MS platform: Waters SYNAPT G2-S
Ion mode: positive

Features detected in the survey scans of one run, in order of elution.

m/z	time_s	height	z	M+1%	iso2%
520.135	1750	6.7e2	-	-	-
361.365	1751	8.7e2	-	-	-
300.289	1751	6.9e2	-	-	-
533.529	1752	9.3e2	-	-	-
682.591	1754	6.7e2	-	-	-
514.528	1754	1.1e3	-	-	-
535.543	1754	6.5e2	-	-	-
505.488	1754	8.7e2	-	-	-
695.529	1754	8.2e2	-	-	-
814.691	1754	7.2e2	-	-	-
367.337	1755	9.3e2	-	-	-
802.670	1755	7.2e2	-	-	-
466.500	1755	6.2e2	-	-	-
507.511	1758	6.6e2	-	-	-
217.105	1758	8.7e2	-	-	-
685.547	1758	7.2e2	-	-	-
801.668	1758	1.0e3	-	-	-
515.522	1758	6.5e2	-	-	-
272.259	1759	7.3e2	-	-	-
773.272	1759	6.1e2	-	-	-
134.118	1759	6.0e2	-	-	-
371.327	1759	6.3e2	-	-	-
604.601	1760	6.8e2	-	-	-
343.295	1761	8.8e2	-	-	-
383.334	1761	8.4e2	-	-	-
696.535	1762	9.0e2	-	-	-
455.308	1762	5.9e2	-	-	-
710.605	1762	1.2e3	-	-	-
687.552	1762	7.3e2	-	-	-
686.190	1764	7.4e2	-	-	-
801.673	1764	1.2e3	1	55	-
834.240	1764	7.3e2	-	-	-
675.568	1764	6.2e2	-	-	-
455.313	1765	8.2e2	-	-	-
515.535	1765	6.6e2	-	-	-
787.674	1765	7.5e2	-	-	-
370.354	1766	1.1e3	-	-	-
673.552	1766	9.1e2	-	-	-
531.509	1766	8.8e2	-	-	-
480.482	1766	1.0e3	-	-	-
673.543	1766	6.8e2	-	-	-
696.544	1766	6.4e2	-	-	-
685.557	1766	6.2e2	-	-	-
682.595	1768	7.9e2	-	-	-
682.601	1768	7.4e2	-	-	-
514.535	1769	1.1e3	-	-	-
338.345	1769	7.8e2	-	-	-
519.512	1769	6.9e2	-	-	-
801.695	1769	6.6e2	-	-	-
442.303	1769	6.3e2	-	-	-
451.486	1769	1.3e3	-	-	-
538.158	1769	7.3e2	-	-	-
657.589	1772	7.5e2	-	-	-
802.692	1772	6.4e2	1	47	-
501.467	1774	8.3e2	-	-	-
630.616	1774	6.5e2	-	-	-
198.992	1774	6.0e2	-	-	-
458.471	1774	1.1e3	-	-	-
214.917	1774	6.0e2	-	-	-
531.513	1776	1.0e3	-	-	-
519.513	1776	7.4e2	-	-	-
486.504	1776	6.6e2	-	-	-
686.188	1776	7.2e2	-	-	-
501.499	1776	7.0e2	-	-	-
455.309	1777	7.8e2	-	-	-
469.326	1777	6.1e2	-	-	-
713.513	1778	7.3e2	-	-	-
529.531	1778	6.7e2	-	-	-
524.575	1778	6.6e2	-	-	-
361.363	1779	7.7e2	-	-	-
542.562	1779	9.5e2	-	-	-
604.601	1779	7.7e2	1	42	-
171.139	1780	6.0e2	-	-	-
97.969	1781	7.6e2	-	-	-
394.346	1781	7.4e2	-	-	-
673.563	1781	7.3e2	-	-	-
279.093	1781	8.7e2	-	-	-
832.235	1781	6.0e2	-	-	-
455.315	1781	6.9e2	-	-	-
531.504	1782	6.7e2	-	-	-
519.508	1783	7.7e2	-	-	-
501.502	1786	6.6e2	-	-	-
338.341	1786	6.3e2	-	-	-
801.686	1786	9.6e2	-	-	-
657.582	1786	7.4e2	-	-	-
519.513	1786	6.6e2	-	-	-
687.196	1787	6.7e2	1	51	-
466.504	1787	7.1e2	-	-	-
613.179	1788	9.0e2	-	-	-
787.664	1788	1.1e3	-	-	-
682.598	1789	9.4e2	-	-	-
663.451	1789	7.2e2	-	-	-
604.604	1789	7.0e2	1	30	-
772.271	1789	6.4e2	1	64	-
487.488	1789	6.8e2	-	-	-
527.478	1789	7.8e2	-	-	-
296.294	1789	5.9e2	-	-	-
507.507	1790	6.5e2	1	39	-
695.536	1791	1.1e3	-	-	-
227.201	1791	1.1e3	-	-	-
